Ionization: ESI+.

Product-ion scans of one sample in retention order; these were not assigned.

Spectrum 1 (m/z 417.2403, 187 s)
mass=87.0416 | int=51; mass=89.0598 | int=999; mass=102.0694 | int=99; mass=117.0911 | int=43; mass=124.0808 | int=116; mass=133.0867 | int=740; mass=144.0775 | int=354; mass=155.1006 | int=142;
mass=166.0912 | int=218; mass=167.0714 | int=246; mass=173.0607 | int=96; mass=175.0971 | int=50; mass=177.1137 | int=348; mass=181.0531 | int=82; mass=188.1028 | int=198; mass=199.1269 | int=95;
mass=210.1157 | int=82; mass=221.1374 | int=82; mass=232.1299 | int=124; mass=254.1426 | int=64; mass=387.1381 | int=65; mass=406.2534 | int=56

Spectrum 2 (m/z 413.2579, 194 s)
mass=80.0552 | int=259; mass=87.0446 | int=114; mass=89.0612 | int=999; mass=90.0635 | int=58; mass=102.0669 | int=371; mass=124.0803 | int=352; mass=125.0902 | int=54; mass=131.0870 | int=99;
mass=133.0856 | int=886; mass=134.0873 | int=97; mass=146.0947 | int=203; mass=155.0984 | int=404; mass=168.1052 | int=133; mass=177.1127 | int=809; mass=195.1217 | int=90; mass=199.1260 | int=315;
mass=221.1390 | int=245; mass=250.1597 | int=60; mass=265.1634 | int=78; mass=375.2362 | int=71; mass=411.2272 | int=95; mass=411.2742 | int=135

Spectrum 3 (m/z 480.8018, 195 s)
mass=80.0549 | int=228; mass=87.0453 | int=124; mass=89.0601 | int=999; mass=102.0692 | int=72; mass=133.0852 | int=969; mass=144.0750 | int=305; mass=155.1015 | int=120; mass=166.0901 | int=242;
mass=177.1116 | int=757; mass=178.1165 | int=97; mass=188.1026 | int=165; mass=199.1257 | int=235; mass=210.1160 | int=198; mass=221.1396 | int=473; mass=232.1282 | int=93; mass=243.1522 | int=173;
mass=254.1409 | int=84; mass=265.1630 | int=140; mass=283.1766 | int=103; mass=327.2113 | int=76; mass=472.2834 | int=73; mass=479.2502 | int=268

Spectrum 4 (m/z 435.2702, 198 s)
mass=80.0547 | int=290; mass=87.0427 | int=85; mass=89.0597 | int=927; mass=102.0678 | int=337; mass=117.0903 | int=77; mass=120.0794 | int=51; mass=124.0805 | int=259; mass=131.0729 | int=89;
mass=133.0867 | int=999; mass=146.0933 | int=291; mass=153.0856 | int=62; mass=155.0979 | int=307; mass=164.1059 | int=113; mass=168.1091 | int=125; mass=175.0970 | int=61; mass=177.1133 | int=609;
mass=178.1157 | int=77; mass=199.1279 | int=144; mass=219.1020 | int=49; mass=221.1382 | int=297; mass=265.1037 | int=84; mass=433.2258 | int=160

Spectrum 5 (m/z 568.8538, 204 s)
mass=87.0435 | int=142; mass=89.0591 | int=728; mass=133.0864 | int=999; mass=134.0906 | int=98; mass=144.0767 | int=225; mass=155.1019 | int=103; mass=166.0895 | int=317; mass=177.1121 | int=714;
mass=184.0745 | int=930; mass=185.0780 | int=150; mass=188.1023 | int=165; mass=199.1267 | int=210; mass=210.1155 | int=290; mass=221.1378 | int=405; mass=232.1292 | int=200; mass=243.1533 | int=218;
mass=254.1423 | int=134; mass=265.1649 | int=116; mass=276.1571 | int=136; mass=566.2989 | int=76; mass=567.3034 | int=378; mass=568.8484 | int=85

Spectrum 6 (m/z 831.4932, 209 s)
mass=89.0599 | int=24; mass=133.0896 | int=13; mass=152.0670 | int=6; mass=177.1140 | int=17; mass=181.0487 | int=13; mass=208.0957 | int=6; mass=223.1021 | int=7; mass=259.1165 | int=7;
mass=283.0887 | int=7; mass=283.1744 | int=7; mass=449.2409 | int=7; mass=516.2275 | int=7; mass=533.2184 | int=9; mass=690.2257 | int=7; mass=743.3741 | int=7; mass=785.0892 | int=8;
mass=827.5447 | int=30; mass=828.5469 | int=17; mass=829.4033 | int=8; mass=829.4794 | int=16; mass=829.5522 | int=9; mass=831.4937 | int=999

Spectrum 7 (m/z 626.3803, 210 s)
mass=89.0593 | int=292; mass=102.0673 | int=62; mass=133.0864 | int=336; mass=155.0982 | int=210; mass=177.1120 | int=337; mass=184.0716 | int=75; mass=199.1259 | int=130; mass=219.1238 | int=64;
mass=221.1400 | int=238; mass=243.1520 | int=117; mass=245.9392 | int=57; mass=265.1667 | int=86; mass=269.9383 | int=46; mass=456.9855 | int=44; mass=541.0099 | int=83; mass=559.0190 | int=51;
mass=622.0324 | int=74; mass=623.0303 | int=999; mass=623.3382 | int=67; mass=623.8658 | int=77; mass=624.0355 | int=267; mass=624.3697 | int=96

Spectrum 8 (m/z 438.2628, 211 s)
mass=80.0556 | int=128; mass=87.0429 | int=163; mass=89.0600 | int=921; mass=103.0759 | int=152; mass=124.0812 | int=103; mass=133.0867 | int=999; mass=144.0788 | int=90; mass=147.0997 | int=184;
mass=151.0819 | int=223; mass=166.0915 | int=240; mass=173.0982 | int=154; mass=177.1127 | int=599; mass=188.1049 | int=170; mass=195.1101 | int=114; mass=210.1179 | int=112; mass=217.1254 | int=280;
mass=224.1310 | int=114; mass=239.1436 | int=134; mass=265.1671 | int=117; mass=419.2345 | int=114; mass=435.2300 | int=163; mass=436.2434 | int=171

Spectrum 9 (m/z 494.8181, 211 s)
mass=87.0412 | int=102; mass=89.0598 | int=621; mass=133.0867 | int=999; mass=144.0802 | int=86; mass=146.0948 | int=90; mass=155.0987 | int=220; mass=166.0926 | int=147; mass=173.0982 | int=95;
mass=175.1093 | int=95; mass=177.1123 | int=396; mass=184.0727 | int=121; mass=188.1016 | int=142; mass=199.1251 | int=140; mass=206.1333 | int=95; mass=221.1347 | int=178; mass=232.1320 | int=145;
mass=243.1521 | int=115; mass=254.1381 | int=87; mass=267.1577 | int=90; mass=475.2643 | int=85; mass=492.2515 | int=138; mass=493.2662 | int=657

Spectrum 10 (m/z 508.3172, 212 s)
mass=89.0609 | int=904; mass=102.0674 | int=161; mass=124.0800 | int=214; mass=131.0939 | int=82; mass=133.0866 | int=999; mass=134.0884 | int=118; mass=146.0933 | int=142; mass=155.1001 | int=318;
mass=162.1077 | int=94; mass=166.0923 | int=76; mass=168.1083 | int=101; mass=177.1121 | int=869; mass=178.1163 | int=124; mass=188.1038 | int=118; mass=199.1270 | int=245; mass=206.1321 | int=161;
mass=221.1402 | int=394; mass=265.1644 | int=110; mass=497.3029 | int=81; mass=505.2760 | int=329; mass=505.7764 | int=159; mass=506.3015 | int=140

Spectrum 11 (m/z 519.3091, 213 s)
mass=89.0593 | int=592; mass=131.0715 | int=89; mass=133.0864 | int=999; mass=134.0882 | int=83; mass=144.0745 | int=152; mass=151.0410 | int=109; mass=155.0984 | int=316; mass=166.0928 | int=351;
mass=173.0961 | int=105; mass=177.1130 | int=621; mass=188.1026 | int=381; mass=195.1126 | int=196; mass=206.1316 | int=98; mass=210.1167 | int=255; mass=221.1351 | int=180; mass=232.1289 | int=170;
mass=239.1408 | int=191; mass=243.1490 | int=139; mass=254.1401 | int=115; mass=276.1529 | int=94; mass=516.2847 | int=109; mass=517.2797 | int=90

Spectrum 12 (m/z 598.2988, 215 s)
mass=125.0026 | int=31; mass=133.0865 | int=54; mass=184.0731 | int=999; mass=185.0743 | int=31; mass=595.3644 | int=531; mass=596.3215 | int=84; mass=596.3655 | int=185; mass=598.3005 | int=601

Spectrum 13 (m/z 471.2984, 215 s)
mass=80.0544 | int=112; mass=87.0426 | int=84; mass=89.0598 | int=870; mass=102.0678 | int=140; mass=124.0807 | int=151; mass=131.0693 | int=93; mass=133.0869 | int=999; mass=134.0888 | int=102;
mass=144.0775 | int=122; mass=155.0991 | int=162; mass=166.0900 | int=140; mass=177.1118 | int=533; mass=184.1197 | int=113; mass=188.1030 | int=218; mass=199.1249 | int=163; mass=206.1317 | int=109;
mass=229.1488 | int=83; mass=235.1571 | int=98; mass=250.1587 | int=116; mass=468.2572 | int=181; mass=468.7556 | int=104; mass=469.2492 | int=119

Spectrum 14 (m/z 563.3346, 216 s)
mass=87.0434 | int=126; mass=89.0602 | int=999; mass=133.0866 | int=990; mass=144.0752 | int=221; mass=166.0901 | int=293; mass=173.0979 | int=218; mass=177.1125 | int=801; mass=184.1227 | int=121;
mass=188.1013 | int=319; mass=195.1138 | int=199; mass=199.1259 | int=313; mass=210.1153 | int=252; mass=217.1240 | int=191; mass=221.1399 | int=442; mass=228.1466 | int=138; mass=232.1320 | int=280;
mass=239.1377 | int=153; mass=254.1422 | int=230; mass=261.1549 | int=153; mass=265.1653 | int=130; mass=559.8051 | int=123; mass=560.3035 | int=304

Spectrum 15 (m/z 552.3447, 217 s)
mass=80.0550 | int=165; mass=87.0428 | int=181; mass=89.0602 | int=831; mass=102.0676 | int=155; mass=133.0853 | int=999; mass=134.0911 | int=92; mass=146.0957 | int=98; mass=155.0994 | int=298;
mass=168.1067 | int=146; mass=175.0956 | int=117; mass=177.1117 | int=999; mass=191.1285 | int=132; mass=199.1266 | int=433; mass=221.1388 | int=232; mass=235.1540 | int=159; mass=243.1567 | int=121;
mass=250.1568 | int=93; mass=265.1423 | int=95; mass=265.1695 | int=116; mass=549.2968 | int=242; mass=550.3008 | int=177; mass=550.8057 | int=93

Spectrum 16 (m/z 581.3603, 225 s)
mass=87.0430 | int=237; mass=89.0596 | int=743; mass=133.0865 | int=808; mass=144.0789 | int=188; mass=166.0928 | int=116; mass=175.0964 | int=133; mass=177.1121 | int=555; mass=184.0737 | int=999;
mass=188.1050 | int=238; mass=206.1341 | int=147; mass=210.1155 | int=251; mass=221.1396 | int=307; mass=228.1438 | int=128; mass=232.1288 | int=145; mass=254.1447 | int=165; mass=276.1557 | int=243;
mass=411.2623 | int=98; mass=570.3344 | int=100; mass=578.3270 | int=139; mass=578.3526 | int=138; mass=578.8497 | int=145; mass=579.3467 | int=727

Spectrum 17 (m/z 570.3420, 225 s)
mass=87.0432 | int=161; mass=89.0595 | int=802; mass=102.0675 | int=121; mass=124.0793 | int=148; mass=133.0871 | int=999; mass=135.0995 | int=110; mass=144.0752 | int=182; mass=146.0948 | int=118;
mass=166.0899 | int=438; mass=177.1103 | int=616; mass=184.0745 | int=145; mass=188.1025 | int=213; mass=210.1209 | int=297; mass=221.1386 | int=341; mass=232.1265 | int=167; mass=239.1389 | int=143;
mass=243.1485 | int=216; mass=254.1425 | int=200; mass=265.1667 | int=104; mass=437.2381 | int=118; mass=567.3190 | int=322; mass=568.3156 | int=288

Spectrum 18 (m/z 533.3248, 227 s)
mass=87.0409 | int=151; mass=89.0593 | int=999; mass=103.0790 | int=138; mass=133.0868 | int=919; mass=147.1001 | int=180; mass=151.0853 | int=217; mass=166.0904 | int=171; mass=173.0971 | int=537;
mass=177.1110 | int=380; mass=180.1048 | int=208; mass=188.1063 | int=202; mass=195.1106 | int=161; mass=199.1270 | int=124; mass=202.1107 | int=120; mass=217.1243 | int=262; mass=221.1350 | int=159;
mass=235.1527 | int=316; mass=239.1382 | int=159; mass=261.1519 | int=227; mass=393.2095 | int=136; mass=530.2816 | int=145; mass=531.2833 | int=184

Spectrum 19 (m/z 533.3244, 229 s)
mass=89.0592 | int=595; mass=102.0614 | int=101; mass=133.0854 | int=999; mass=135.1176 | int=103; mass=144.0777 | int=147; mass=147.1023 | int=122; mass=165.0968 | int=97; mass=177.1094 | int=315;
mass=184.1197 | int=120; mass=195.1157 | int=140; mass=210.1157 | int=248; mass=228.1468 | int=152; mass=230.1399 | int=97; mass=251.1195 | int=97; mass=261.1486 | int=99; mass=265.1649 | int=172;
mass=283.1631 | int=103; mass=367.2284 | int=115; mass=477.2930 | int=110; mass=530.2933 | int=230; mass=530.7939 | int=225; mass=531.2749 | int=232

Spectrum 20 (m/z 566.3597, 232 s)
mass=80.0553 | int=107; mass=87.0446 | int=177; mass=89.0603 | int=798; mass=117.0888 | int=101; mass=124.0817 | int=175; mass=133.0864 | int=999; mass=134.0893 | int=98; mass=151.0813 | int=93;
mass=154.1051 | int=92; mass=162.1076 | int=94; mass=177.1137 | int=567; mass=184.0723 | int=167; mass=184.1205 | int=114; mass=206.1345 | int=144; mass=221.1370 | int=242; mass=235.1544 | int=97;
mass=250.1574 | int=93; mass=563.3086 | int=360; mass=563.3547 | int=496; mass=563.8338 | int=102; mass=564.2923 | int=158; mass=564.3517 | int=226

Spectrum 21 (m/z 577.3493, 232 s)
mass=87.0438 | int=123; mass=89.0589 | int=441; mass=102.0681 | int=174; mass=111.0746 | int=98; mass=133.0864 | int=999; mass=173.0995 | int=102; mass=177.1116 | int=334; mass=178.1166 | int=104;
mass=184.0724 | int=95; mass=195.1112 | int=239; mass=199.1276 | int=100; mass=217.1217 | int=113; mass=237.1580 | int=104; mass=254.1478 | int=200; mass=261.1529 | int=181; mass=268.1564 | int=104;
mass=283.1627 | int=150; mass=493.2675 | int=118; mass=573.8228 | int=132; mass=574.3208 | int=253; mass=574.8167 | int=158; mass=575.3156 | int=501

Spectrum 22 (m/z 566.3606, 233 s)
mass=87.0453 | int=341; mass=89.0602 | int=832; mass=104.1077 | int=214; mass=107.9041 | int=360; mass=115.0777 | int=177; mass=117.0890 | int=202; mass=133.0853 | int=999; mass=134.0917 | int=208;
mass=147.0987 | int=214; mass=155.0955 | int=186; mass=177.1129 | int=403; mass=184.0737 | int=301; mass=191.1272 | int=189; mass=199.1268 | int=391; mass=221.1382 | int=220; mass=228.1440 | int=189;
mass=235.1578 | int=205; mass=283.1672 | int=248; mass=337.1955 | int=202; mass=563.3516 | int=866; mass=564.3552 | int=695; mass=566.3669 | int=630

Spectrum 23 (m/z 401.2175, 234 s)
mass=81.0707 | int=68; mass=83.0860 | int=48; mass=89.0615 | int=54; mass=107.0863 | int=61; mass=125.1009 | int=54; mass=133.0886 | int=93; mass=137.0496 | int=58; mass=141.0658 | int=61;
mass=157.0841 | int=142; mass=159.0343 | int=58; mass=171.0992 | int=109; mass=174.1009 | int=64; mass=177.1161 | int=66; mass=227.1319 | int=49; mass=241.1280 | int=53; mass=319.1845 | int=48;
mass=363.2429 | int=75; mass=367.2126 | int=63; mass=381.2671 | int=50; mass=399.2385 | int=88; mass=399.3201 | int=81; mass=401.2201 | int=999

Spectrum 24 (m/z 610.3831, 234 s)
mass=87.0436 | int=262; mass=89.0587 | int=910; mass=133.0865 | int=999; mass=153.0988 | int=142; mass=161.1192 | int=161; mass=175.0959 | int=221; mass=177.1105 | int=739; mass=191.0707 | int=254;
mass=191.1280 | int=223; mass=210.1168 | int=240; mass=213.1411 | int=216; mass=221.1389 | int=202; mass=243.1513 | int=259; mass=250.1599 | int=178; mass=265.1626 | int=197; mass=297.1828 | int=134;
mass=607.2869 | int=262; mass=607.3489 | int=636; mass=607.8588 | int=307; mass=608.3313 | int=264; mass=608.3702 | int=298; mass=608.8801 | int=391

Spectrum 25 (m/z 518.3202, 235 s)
mass=80.0541 | int=222; mass=87.0788 | int=138; mass=89.0604 | int=950; mass=115.0743 | int=196; mass=124.0824 | int=311; mass=131.0707 | int=209; mass=133.0869 | int=999; mass=144.0785 | int=224;
mass=146.0971 | int=160; mass=147.1031 | int=143; mass=155.0993 | int=143; mass=162.1059 | int=168; mass=166.0858 | int=119; mass=173.0959 | int=164; mass=175.0873 | int=151; mass=177.1139 | int=360;
mass=180.1072 | int=302; mass=187.1129 | int=198; mass=253.1474 | int=128; mass=277.0979 | int=143; mass=515.2825 | int=126; mass=518.3212 | int=160

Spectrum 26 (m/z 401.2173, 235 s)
mass=83.0862 | int=106; mass=117.0911 | int=147; mass=125.0962 | int=134; mass=131.0770 | int=122; mass=153.0913 | int=140; mass=157.0903 | int=215; mass=167.0549 | int=100; mass=171.1030 | int=115;
mass=193.1189 | int=212; mass=195.1148 | int=187; mass=208.1370 | int=115; mass=223.1134 | int=140; mass=225.1688 | int=109; mass=227.1191 | int=134; mass=255.1012 | int=128; mass=277.1805 | int=122;
mass=313.0684 | int=125; mass=365.2624 | int=109; mass=367.2173 | int=153; mass=398.7246 | int=112; mass=399.1808 | int=128; mass=401.2226 | int=999

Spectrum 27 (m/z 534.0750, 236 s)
mass=75.0446 | int=119; mass=80.0544 | int=106; mass=87.0422 | int=218; mass=89.0603 | int=582; mass=102.0681 | int=433; mass=115.0716 | int=112; mass=117.0902 | int=137; mass=124.0803 | int=449;
mass=133.0866 | int=999; mass=144.0737 | int=102; mass=146.0931 | int=267; mass=155.0991 | int=477; mass=166.0904 | int=146; mass=168.1107 | int=133; mass=177.1106 | int=649; mass=199.1229 | int=420;
mass=221.1382 | int=199; mass=477.2716 | int=122; mass=531.2189 | int=112; mass=531.2928 | int=174; mass=531.3419 | int=112; mass=532.2907 | int=277

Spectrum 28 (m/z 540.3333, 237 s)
mass=89.0587 | int=803; mass=102.0674 | int=313; mass=115.0781 | int=102; mass=124.0804 | int=346; mass=133.0857 | int=868; mass=144.0756 | int=168; mass=146.0953 | int=180; mass=147.1049 | int=101;
mass=155.0998 | int=117; mass=166.0872 | int=97; mass=177.1116 | int=514; mass=180.1025 | int=105; mass=188.1024 | int=102; mass=191.1272 | int=112; mass=199.1304 | int=144; mass=221.1385 | int=158;
mass=277.1549 | int=99; mass=536.7948 | int=110; mass=537.2675 | int=140; mass=537.3380 | int=999; mass=538.2972 | int=121; mass=538.3409 | int=343

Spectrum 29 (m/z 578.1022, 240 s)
mass=80.0541 | int=237; mass=87.0432 | int=226; mass=89.0600 | int=999; mass=102.0655 | int=197; mass=124.0818 | int=158; mass=131.0682 | int=154; mass=133.0868 | int=761; mass=146.0942 | int=240;
mass=155.1000 | int=250; mass=165.0857 | int=81; mass=177.1137 | int=759; mass=188.0967 | int=121; mass=199.1269 | int=81; mass=207.1387 | int=81; mass=215.1324 | int=87; mass=221.1385 | int=122;
mass=243.1561 | int=107; mass=265.1697 | int=136; mass=363.2142 | int=104; mass=574.8350 | int=108; mass=575.3165 | int=215; mass=576.3301 | int=209

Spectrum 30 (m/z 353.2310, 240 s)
mass=81.0707 | int=32; mass=117.0765 | int=16; mass=123.0722 | int=16; mass=131.0890 | int=31; mass=139.1097 | int=18; mass=149.1305 | int=18; mass=157.0807 | int=17; mass=167.1037 | int=37;
mass=191.1538 | int=17; mass=193.1240 | int=17; mass=197.0746 | int=18; mass=203.0758 | int=16; mass=209.0919 | int=18; mass=209.1148 | int=21; mass=225.1525 | int=17; mass=227.1221 | int=21;
mass=233.0496 | int=17; mass=299.2440 | int=17; mass=333.1737 | int=20; mass=333.2009 | int=32; mass=351.2112 | int=135; mass=353.2296 | int=999
